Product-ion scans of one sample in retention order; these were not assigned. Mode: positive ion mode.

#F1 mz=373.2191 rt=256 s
{373.2198, 100} {371.2440, 8}
{371.1753, 6} {354.2304, 6}
{346.2574, 6} {344.0786, 6}
{263.0859, 7} {242.2099, 5}
{237.1583, 5} {233.0963, 5}
{229.1396, 10} {211.1253, 5}
{197.1151, 5} {176.0971, 5}
{175.0701, 7} {173.0968, 8}
{163.1095, 7} {109.0600, 7}

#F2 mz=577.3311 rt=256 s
{577.3379, 100} {575.3126, 64}
{574.3679, 11} {574.3146, 8}
{561.3560, 11} {559.3049, 8}
{557.2974, 9} {539.3323, 9}
{475.2641, 8} {437.2581, 8}
{407.1876, 10} {293.1702, 9}
{267.1586, 13} {245.1267, 8}
{237.1100, 8} {133.0832, 14}
{125.0975, 8} {89.0596, 11}

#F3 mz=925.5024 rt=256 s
{925.5016, 100} {923.5153, 14}
{923.4818, 13} {922.4824, 10}
{922.0131, 32} {799.2678, 7}
{693.2109, 8} {627.3737, 7}
{615.2615, 7} {614.3651, 7}
{564.6711, 7} {525.2843, 7}
{509.3360, 6} {462.2504, 7}
{455.2479, 7} {419.2010, 8}
{228.1336, 7} {181.0880, 9}

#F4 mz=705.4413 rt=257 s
{705.4393, 100} {703.3711, 13}
{702.3948, 5} {509.3032, 4}
{375.2000, 3} {351.2103, 4}
{323.2294, 3} {281.1525, 3}
{243.1526, 4} {190.1110, 4}
{184.0778, 3} {177.1145, 6}
{155.0990, 3} {153.0889, 4}
{146.0937, 3} {134.0869, 3}
{133.0837, 6} {89.0576, 8}

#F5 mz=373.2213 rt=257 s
{373.2194, 100} {371.2408, 18}
{371.1807, 7} {338.9998, 6}
{327.1549, 7} {298.9874, 6}
{242.2145, 5} {229.1437, 11}
{216.2484, 6} {207.1037, 6}
{199.1327, 19} {189.1095, 7}
{185.0779, 5} {155.0994, 6}
{135.0774, 6} {123.1203, 11}
{99.0433, 9} {81.0696, 7}

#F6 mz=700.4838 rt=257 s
{700.4833, 100} {698.4073, 32}
{697.4136, 44} {697.3726, 61}
{696.8994, 34} {595.3099, 31}
{537.7866, 35} {387.2055, 38}
{375.1997, 44} {369.1894, 70}
{340.2429, 30} {333.0904, 30}
{316.1318, 30} {199.1305, 68}
{181.1250, 45} {177.1105, 33}
{109.0677, 37} {89.0579, 62}

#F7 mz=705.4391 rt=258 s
{705.4373, 100} {703.4099, 21}
{703.3367, 9} {702.3820, 13}
{613.3264, 5} {592.3376, 5}
{549.8025, 5} {547.3262, 5}
{390.1925, 5} {365.1959, 5}
{349.2006, 6} {314.1432, 7}
{251.0655, 5} {140.1151, 5}
{135.0941, 7} {133.0861, 8}
{102.0681, 7} {89.0574, 8}

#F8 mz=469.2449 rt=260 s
{469.2415, 100} {467.2979, 17}
{467.2350, 20} {466.2578, 15}
{451.2369, 11} {434.2631, 9}
{366.1640, 11} {318.1368, 20}
{307.2060, 9} {259.0934, 9}
{243.0845, 10} {227.1330, 16}
{225.1107, 14} {151.1120, 11}
{125.0938, 9} {107.0862, 9}
{99.0079, 10} {97.1001, 10}

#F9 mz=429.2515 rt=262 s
{429.2503, 100} {427.2514, 32}
{427.1832, 23} {413.2538, 18}
{409.2152, 18} {277.1149, 17}
{276.1119, 18} {275.1350, 26}
{237.0910, 22} {189.1076, 26}
{167.1066, 18} {163.0790, 16}
{163.0436, 17} {153.0898, 24}
{127.0765, 16} {125.0997, 18}
{121.1017, 21} {119.0841, 17}

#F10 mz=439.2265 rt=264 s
{439.2294, 100} {437.2709, 25}
{437.2040, 10} {436.2793, 9}
{423.2735, 11} {407.2681, 5}
{401.1963, 4} {312.1210, 8}
{294.1177, 15} {279.1089, 5}
{267.1678, 5} {233.1418, 7}
{227.1283, 8} {193.1151, 5}
{159.1199, 6} {149.0979, 6}
{139.1123, 10} {123.0809, 7}

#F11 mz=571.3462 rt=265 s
{571.3444, 100} {569.3243, 28}
{569.2798, 21} {569.2654, 21}
{568.3212, 14} {553.3340, 11}
{540.3692, 14} {486.2693, 11}
{355.1620, 10} {227.1301, 16}
{199.1334, 11} {189.1109, 11}
{188.1021, 11} {181.0896, 11}
{167.1005, 12} {151.0783, 11}
{141.0907, 10} {125.0569, 11}

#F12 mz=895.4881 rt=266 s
{895.4885, 100} {893.4795, 11}
{891.5233, 7} {601.3245, 4}
{549.3113, 4} {461.2626, 4}
{439.2326, 6} {435.1893, 5}
{434.7524, 4} {393.2246, 4}
{355.1259, 4} {345.2754, 5}
{309.2127, 6} {227.1254, 4}
{226.2175, 7} {211.0866, 4}
{209.1195, 5} {199.1240, 4}

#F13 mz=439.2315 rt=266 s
{439.2306, 100} {437.2690, 24}
{437.2171, 10} {436.2769, 13}
{423.1286, 7} {312.1521, 6}
{312.1262, 10} {294.1191, 12}
{263.1393, 7} {262.1430, 6}
{251.1314, 8} {233.1417, 8}
{227.1710, 8} {221.1630, 6}
{209.1126, 8} {193.0861, 7}
{141.0936, 9} {135.0789, 7}

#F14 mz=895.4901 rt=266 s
{895.4868, 100} {893.5363, 7}
{893.4615, 7} {892.5393, 5}
{891.5144, 4} {587.2488, 4}
{569.0707, 3} {550.3151, 4}
{465.1847, 3} {439.2265, 5}
{345.2669, 4} {301.1619, 5}
{298.2756, 4} {290.1141, 3}
{245.1362, 3} {215.1279, 3}
{184.0742, 3} {177.0584, 3}

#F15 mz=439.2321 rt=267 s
{439.2298, 100} {437.2810, 10}
{437.2409, 19} {436.2846, 5}
{423.1154, 9} {353.1680, 5}
{351.2050, 4} {322.1365, 4}
{312.1213, 13} {306.1482, 4}
{294.1118, 6} {245.1466, 5}
{199.1363, 4} {167.1039, 4}
{149.0948, 4} {139.1120, 5}
{136.0410, 5} {123.0355, 4}

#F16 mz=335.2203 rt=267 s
{335.2188, 100} {333.1992, 12}
{333.1357, 2} {289.2104, 2}
{278.2174, 2} {270.1910, 2}
{269.1919, 2} {245.1229, 2}
{235.1376, 2} {221.1107, 3}
{215.1507, 2} {195.0986, 2}
{189.1252, 2} {135.0768, 2}
{133.0990, 4} {125.0957, 2}
{95.0803, 2} {93.0686, 2}

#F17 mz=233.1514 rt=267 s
{233.1519, 100} {225.1147, 7}
{214.1272, 6} {210.0999, 12}
{209.0978, 10} {201.1140, 11}
{196.0983, 7} {193.1475, 6}
{193.1279, 6} {193.0386, 8}
{192.0863, 10} {180.9920, 5}
{180.0123, 5} {176.1468, 6}
{175.1557, 6} {162.0514, 7}
{137.0927, 6} {111.0780, 5}

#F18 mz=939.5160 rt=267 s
{939.5142, 100} {937.5397, 4}
{937.4767, 5} {935.5696, 5}
{935.4887, 5} {658.3391, 3}
{627.2682, 5} {537.2930, 3}
{509.2377, 3} {481.2393, 3}
{462.2498, 3} {459.2377, 3}
{451.2571, 3} {375.2162, 3}
{345.2761, 3} {226.2186, 4}
{215.1281, 3} {133.0892, 3}

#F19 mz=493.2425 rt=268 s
{493.2407, 100} {491.2990, 20}
{491.2640, 23} {490.2874, 9}
{490.2140, 6} {477.2927, 6}
{476.2858, 6} {441.3054, 5}
{305.1353, 9} {250.1216, 8}
{249.1072, 8} {223.1401, 5}
{215.1274, 10} {167.1062, 5}
{149.0962, 7} {145.1023, 6}
{143.0872, 8} {109.1019, 5}

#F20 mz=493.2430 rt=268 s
{493.2401, 100} {491.2912, 36}
{490.3149, 6} {490.2490, 8}
{455.3470, 6} {369.2068, 7}
{305.1732, 6} {305.1320, 7}
{272.2261, 6} {267.1298, 6}
{260.1490, 6} {249.1129, 20}
{233.1520, 7} {227.1312, 16}
{183.1175, 6} {143.1084, 7}
{135.0803, 7} {134.1054, 8}

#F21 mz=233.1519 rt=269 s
{233.1493, 100} {227.0344, 5}
{221.1132, 6} {220.1036, 6}
{218.1040, 5} {215.9778, 4}
{205.1187, 6} {200.0822, 5}
{199.0938, 7} {196.1774, 5}
{195.0964, 5} {189.0935, 5}
{189.0470, 5} {186.1025, 5}
{175.1011, 4} {171.1405, 4}
{155.0363, 5} {109.1021, 8}

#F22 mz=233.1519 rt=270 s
{233.1502, 100} {211.0817, 7}
{209.0920, 6} {204.1252, 11}
{201.1225, 9} {200.1144, 6}
{191.1015, 6} {190.0666, 6}
{186.0695, 7} {183.9215, 9}
{179.0809, 7} {175.1651, 9}
{174.0987, 6} {170.0748, 7}
{160.0777, 9} {159.0781, 10}
{157.0696, 8} {134.0984, 7}

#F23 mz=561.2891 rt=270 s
{559.3627, 33} {559.3260, 100}
{559.2841, 56} {543.2968, 57}
{541.2922, 31} {525.2645, 61}
{447.2666, 31} {401.2136, 62}
{383.2014, 71} {227.1292, 56}
{215.1266, 66} {213.1176, 52}
{199.0977, 31} {175.1380, 32}
{149.0967, 44} {135.0781, 28}
{125.0535, 26} {121.1009, 33}

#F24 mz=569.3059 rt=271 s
{569.3056, 100} {567.3727, 23}
{567.3000, 56} {566.7983, 12}
{566.3680, 43} {566.2976, 43}
{551.3186, 14} {351.1759, 12}
{333.1660, 10} {303.1808, 10}
{227.1283, 16} {215.1266, 45}
{189.1114, 11} {177.1107, 13}
{133.0835, 12} {125.0967, 17}
{89.0611, 13} {81.0709, 11}

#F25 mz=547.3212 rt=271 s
{545.3306, 51} {545.2988, 47}
{544.7812, 22} {544.2845, 74}
{493.3376, 17} {475.2131, 16}
{393.1918, 20} {347.2129, 16}
{309.1671, 29} {259.1522, 21}
{227.1281, 20} {215.1288, 100}
{184.0816, 23} {177.1187, 34}
{133.0873, 35} {125.0949, 18}
{89.0610, 18} {83.0842, 25}

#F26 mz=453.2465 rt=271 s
{453.2486, 100} {451.2667, 23}
{437.2791, 3} {433.2561, 3}
{417.2320, 4} {351.2280, 4}
{309.6922, 3} {289.1599, 3}
{285.0243, 3} {241.0732, 3}
{229.1326, 3} {228.1316, 5}
{227.1277, 7} {209.1168, 3}
{183.1019, 3} {161.0957, 3}
{159.1152, 2} {107.0830, 3}

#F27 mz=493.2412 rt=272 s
{493.2432, 100} {491.2998, 16}
{491.2635, 18} {490.2961, 4}
{477.3211, 5} {475.2581, 4}
{455.2688, 4} {315.1401, 4}
{309.1852, 3} {305.1365, 4}
{303.1884, 4} {249.0987, 4}
{245.1400, 4} {227.1276, 3}
{215.1279, 5} {184.0908, 4}
{163.1123, 5} {85.0655, 5}

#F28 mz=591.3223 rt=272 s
{591.3176, 100} {589.3311, 32}
{588.8121, 11} {588.3058, 18}
{571.3412, 19} {347.2092, 18}
{321.1677, 7} {283.1537, 10}
{277.1707, 8} {259.1544, 14}
{227.1280, 18} {216.1318, 8}
{215.1276, 73} {189.1151, 10}
{133.0825, 8} {125.0968, 17}
{121.0737, 7} {89.0591, 10}

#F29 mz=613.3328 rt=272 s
{613.3281, 100} {611.3459, 26}
{611.3118, 30} {610.8513, 10}
{610.3209, 19} {602.8508, 5}
{593.3372, 6} {389.2187, 6}
{353.1875, 6} {347.2107, 7}
{216.1288, 7} {215.1277, 37}
{199.1261, 6} {177.1094, 9}
{171.1138, 5} {133.0867, 8}
{125.0970, 16} {119.0776, 5}

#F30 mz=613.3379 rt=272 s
{611.3043, 47} {611.2610, 9}
{610.8215, 18} {610.3243, 22}
{609.8414, 10} {593.3450, 10}
{303.1802, 14} {277.2134, 9}
{259.1572, 14} {216.1318, 20}
{215.1266, 100} {191.1078, 9}
{189.1078, 9} {177.1127, 9}
{171.0991, 11} {133.0894, 18}
{125.0956, 19} {97.1035, 11}

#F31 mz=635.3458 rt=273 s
{635.3445, 100} {633.3604, 30}
{633.2589, 6} {632.8337, 21}
{632.3444, 19} {615.3484, 9}
{449.2438, 8} {227.1248, 7}
{216.1290, 5} {215.1283, 51}
{207.1123, 6} {197.1170, 8}
{195.1325, 6} {189.1115, 7}
{171.1077, 6} {133.0880, 9}
{125.0984, 6} {89.0570, 12}

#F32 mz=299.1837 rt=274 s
{299.1851, 100} {297.3545, 6}
{278.1501, 8} {252.2345, 7}
{241.1491, 6} {240.1893, 7}
{237.1575, 6} {226.2207, 7}
{213.1134, 7} {210.0956, 6}
{187.0881, 8} {175.1566, 6}
{164.0923, 6} {143.1044, 5}
{143.0876, 6} {131.0306, 7}
{123.0681, 6} {111.1143, 7}

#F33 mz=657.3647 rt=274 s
{657.3573, 100} {655.3708, 32}
{655.2753, 26} {654.8775, 17}
{654.3856, 13} {654.3248, 17}
{637.3488, 7} {625.3279, 9}
{563.3314, 10} {419.2442, 7}
{347.1806, 7} {245.1427, 11}
{227.1281, 9} {221.1338, 8}
{216.1309, 12} {215.1286, 74}
{133.0856, 16} {89.0587, 19}

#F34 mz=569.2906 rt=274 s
{569.2944, 100} {567.3116, 23}
{566.8196, 6} {566.3715, 24}
{566.3229, 7} {566.2886, 10}
{551.3242, 6} {549.3125, 6}
{395.2019, 8} {381.1835, 9}
{291.2050, 6} {215.1282, 17}
{200.1325, 6} {171.1415, 5}
{167.1076, 6} {139.1110, 6}
{133.0874, 5} {125.0943, 12}

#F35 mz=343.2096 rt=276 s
{343.2106, 100} {341.2679, 2}
{298.1864, 2} {241.2361, 1}
{240.2327, 10} {227.2208, 2}
{226.2183, 15} {221.1377, 1}
{211.0950, 2} {209.1174, 1}
{171.1050, 2} {156.1073, 1}
{145.1044, 2} {139.1128, 2}
{137.0952, 1} {127.1200, 1}
{125.0909, 1} {109.0284, 1}

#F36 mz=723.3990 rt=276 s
{723.3967, 89} {721.4103, 65}
{720.4116, 26} {720.3751, 21}
{719.9005, 21} {703.4426, 17}
{628.4410, 15} {371.2319, 17}
{307.1968, 15} {304.1849, 16}
{249.1537, 16} {231.1398, 20}
{215.1268, 100} {195.1379, 17}
{184.0652, 23} {133.0863, 40}
{127.0767, 14} {89.0623, 17}

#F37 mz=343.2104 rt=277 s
{343.2100, 100} {341.2376, 2}
{325.2027, 1} {309.2060, 1}
{304.1698, 1} {255.1875, 1}
{241.1903, 2} {240.2305, 4}
{239.1508, 1} {239.0450, 2}
{227.2122, 2} {226.2171, 16}
{222.1017, 1} {163.1122, 2}
{101.0602, 1} {99.0401, 2}
{95.0742, 1} {83.0840, 3}

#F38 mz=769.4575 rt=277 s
{769.4592, 100} {767.9262, 10}
{767.4239, 27} {766.4514, 7}
{766.3814, 5} {765.4481, 6}
{731.4170, 6} {612.3157, 7}
{457.2707, 6} {289.1647, 7}
{269.0950, 5} {228.0602, 5}
{223.1485, 5} {221.1355, 6}
{215.1288, 17} {199.1283, 6}
{137.0966, 6} {99.0415, 9}

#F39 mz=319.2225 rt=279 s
{319.2246, 100} {317.2185, 7}
{317.1668, 12} {289.1444, 9}
{276.1673, 7} {269.1635, 10}
{245.2211, 8} {244.1148, 6}
{227.1067, 6} {216.0466, 6}
{212.2387, 13} {186.0751, 8}
{171.1344, 12} {158.1266, 6}
{149.0981, 7} {147.1070, 8}
{123.1164, 9} {83.0865, 6}

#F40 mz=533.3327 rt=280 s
{531.3614, 26} {531.2979, 100}
{518.3189, 53} {517.3133, 36}
{515.3160, 48} {513.2661, 21}
{497.3044, 34} {387.2357, 39}
{374.2151, 29} {373.2228, 59}
{355.2142, 27} {229.1420, 23}
{205.1234, 21} {184.0712, 53}
{133.1019, 37} {133.0843, 23}
{125.0956, 25} {89.0602, 27}

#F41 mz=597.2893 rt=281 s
{597.2906, 100} {595.3497, 19}
{595.2639, 4} {594.3290, 13}
{438.2216, 4} {437.2203, 8}
{423.1964, 7} {415.2202, 4}
{409.1832, 13} {273.1907, 3}
{225.1513, 5} {211.0950, 4}
{195.1059, 4} {173.1181, 4}
{171.1026, 4} {125.0926, 3}
{89.0601, 3} {81.0687, 4}

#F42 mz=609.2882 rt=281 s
{609.2892, 100} {607.3340, 36}
{606.4031, 14} {606.3375, 15}
{573.3485, 7} {435.2396, 8}
{435.2054, 9} {351.1954, 6}
{335.2217, 10} {293.1470, 7}
{263.0818, 6} {227.1275, 8}
{215.1251, 12} {199.1306, 7}
{165.0541, 7} {153.0972, 6}
{128.0773, 7} {97.0991, 6}

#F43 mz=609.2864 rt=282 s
{609.2863, 100} {607.4194, 9}
{607.3412, 19} {607.2774, 17}
{606.4038, 7} {606.3138, 14}
{605.3240, 9} {423.1961, 9}
{421.1841, 8} {337.2411, 7}
{333.2057, 7} {293.2169, 9}
{245.1399, 6} {231.1213, 6}
{217.2086, 6} {217.1290, 5}
{215.1321, 7} {109.0627, 7}

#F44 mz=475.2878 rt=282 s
{475.2880, 100} {473.3059, 13}
{473.2501, 9} {457.3723, 3}
{457.2732, 3} {456.3275, 3}
{285.1682, 2} {279.2348, 3}
{233.1144, 3} {229.1492, 2}
{227.1334, 3} {189.1127, 3}
{171.1404, 3} {165.0921, 3}
{155.1098, 3} {139.0743, 4}
{137.0950, 3} {113.0953, 2}

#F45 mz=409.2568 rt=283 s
{409.2581, 100} {407.2809, 4}
{407.2330, 8} {389.2858, 5}
{363.2484, 4} {257.0374, 4}
{253.1420, 5} {251.1751, 4}
{250.1654, 4} {249.1344, 4}
{204.0970, 4} {172.1415, 6}
{171.1371, 31} {155.0899, 4}
{153.0934, 5} {133.1028, 4}
{119.0838, 4} {99.0408, 4}

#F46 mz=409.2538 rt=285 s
{409.2587, 100} {407.3244, 9}
{407.2514, 16} {407.1010, 8}
{391.2350, 10} {389.2269, 13}
{376.3096, 12} {374.2368, 9}
{279.1258, 9} {257.0360, 9}
{221.1336, 8} {213.0412, 9}
{207.1395, 10} {181.1276, 8}
{165.0877, 13} {149.0939, 11}
{123.0755, 9} {99.0786, 10}

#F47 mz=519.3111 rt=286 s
{519.3146, 100} {517.3145, 60}
{517.2806, 44} {503.3270, 9}
{375.2087, 6} {359.2423, 8}
{309.2005, 5} {303.1773, 6}
{290.1832, 6} {251.1707, 5}
{249.1474, 12} {229.1447, 6}
{205.0824, 5} {204.0662, 5}
{169.1243, 7} {137.0897, 6}
{131.0869, 5} {83.0482, 7}

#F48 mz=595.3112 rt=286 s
{595.3064, 100} {593.3898, 15}
{593.3334, 38} {592.4144, 13}
{592.3260, 22} {409.2177, 6}
{350.2158, 5} {347.1749, 5}
{284.1659, 5} {227.1257, 5}
{215.1267, 9} {209.0773, 10}
{199.1319, 6} {195.1067, 5}
{177.1120, 8} {171.1364, 14}
{133.0881, 6} {109.1018, 8}

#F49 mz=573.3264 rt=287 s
{573.3206, 47} {571.3394, 57}
{571.2689, 22} {570.3326, 31}
{556.3218, 34} {555.3111, 100}
{413.2164, 62} {401.2239, 23}
{387.2297, 33} {386.2272, 25}
{385.2178, 26} {369.2335, 42}
{227.1284, 83} {215.1266, 35}
{199.1348, 32} {189.1114, 32}
{171.0993, 36} {125.0978, 48}

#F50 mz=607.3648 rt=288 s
{607.3698, 100} {605.8392, 25}
{605.3911, 33} {605.3290, 71}
{605.2881, 23} {604.8569, 9}
{604.3794, 15} {604.3225, 21}
{598.8334, 8} {574.3381, 10}
{275.1548, 9} {251.1232, 14}
{223.0883, 9} {215.1278, 15}
{205.0511, 9} {199.1327, 19}
{171.1328, 9} {93.0660, 9}

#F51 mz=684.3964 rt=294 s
{684.3976, 44} {682.4028, 24}
{682.3615, 38} {681.3904, 36}
{681.3444, 100} {673.3826, 12}
{663.8905, 10} {527.2264, 12}
{437.2078, 9} {404.2384, 9}
{372.2138, 10} {371.2142, 15}
{335.2231, 14} {299.1474, 11}
{233.0762, 11} {185.1152, 10}
{184.0764, 10} {165.1244, 10}

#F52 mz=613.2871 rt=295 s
{613.2925, 100} {611.3132, 95}
{610.3931, 20} {610.3315, 17}
{597.3184, 17} {471.1912, 18}
{453.1811, 14} {425.1840, 19}
{391.2092, 15} {337.2725, 13}
{277.1848, 13} {263.0785, 14}
{245.0704, 19} {227.1251, 16}
{227.0581, 17} {215.1253, 20}
{211.1265, 13} {97.1005, 15}

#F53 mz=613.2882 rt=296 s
{611.4232, 17} {611.3147, 100}
{610.3680, 20} {610.3256, 30}
{597.3414, 26} {581.3428, 23}
{578.3533, 15} {471.1831, 13}
{453.1830, 13} {425.1879, 34}
{415.2407, 13} {245.0699, 52}
{227.1335, 27} {215.1277, 22}
{179.1454, 12} {175.1145, 13}
{171.0961, 16} {125.0955, 24}

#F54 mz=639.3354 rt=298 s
{637.3615, 81} {637.3137, 100}
{636.8538, 21} {636.4422, 69}
{636.3527, 47} {635.4301, 35}
{623.3395, 25} {497.2883, 27}
{451.2320, 41} {263.0842, 22}
{251.0818, 21} {227.1246, 44}
{224.1668, 22} {223.1338, 24}
{161.1312, 29} {141.1009, 36}
{97.0982, 25} {89.0582, 21}

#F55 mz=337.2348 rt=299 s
{337.2379, 100} {335.2195, 75}
{335.1592, 5} {329.1892, 8}
{305.1708, 6} {291.1954, 7}
{271.1545, 5} {238.1320, 5}
{238.0582, 5} {229.0481, 5}
{195.0568, 6} {193.0820, 7}
{185.1551, 6} {178.0803, 6}
{163.1492, 6} {149.0691, 6}
{121.1001, 10} {93.0699, 5}

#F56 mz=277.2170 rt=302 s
{277.2182, 100} {267.1022, 6}
{262.2084, 6} {259.2080, 9}
{231.2014, 6} {217.1572, 6}
{161.1339, 15} {153.0910, 10}
{150.1542, 7} {147.1172, 8}
{135.1156, 10} {133.1162, 7}
{112.0912, 6} {106.0773, 8}
{99.0814, 7} {95.0844, 15}
{93.0688, 7} {81.0663, 13}

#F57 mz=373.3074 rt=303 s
{373.3070, 45} {371.2717, 5}
{364.1950, 3} {357.2258, 4}
{295.2291, 4} {277.2206, 3}
{276.2603, 2} {275.1099, 2}
{255.2515, 11} {254.2484, 100}
{249.1479, 2} {217.1213, 2}
{198.1864, 2} {172.9881, 2}
{146.0820, 2} {128.0646, 2}
{107.0851, 3} {81.0680, 2}

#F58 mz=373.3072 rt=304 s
{373.3045, 42} {371.2082, 3}
{357.2088, 2} {353.2121, 2}
{277.2209, 6} {257.2633, 2}
{256.2526, 4} {256.1353, 2}
{255.2502, 14} {254.2492, 100}
{235.1895, 2} {213.1135, 2}
{175.0979, 2} {163.0828, 2}
{155.0855, 2} {151.1131, 2}
{146.0791, 3} {99.0797, 3}

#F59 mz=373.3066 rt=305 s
{373.3067, 64} {371.2758, 4}
{371.2210, 2} {367.2037, 2}
{357.2259, 4} {353.7178, 2}
{353.2748, 2} {335.1834, 2}
{330.1703, 2} {256.2533, 2}
{255.2534, 12} {254.2486, 100}
{231.1230, 2} {213.1214, 2}
{193.0990, 3} {174.1496, 2}
{157.0877, 3} {79.0521, 2}

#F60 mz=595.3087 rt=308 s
{595.3080, 100} {593.3404, 53}
{592.3179, 18} {576.2870, 15}
{575.3433, 9} {575.2769, 19}
{411.2433, 9} {407.2010, 17}
{265.1399, 9} {241.0847, 8}
{235.0982, 7} {227.1258, 8}
{215.1294, 14} {211.0902, 9}
{193.1173, 8} {159.1018, 7}
{107.0883, 9} {89.0620, 9}
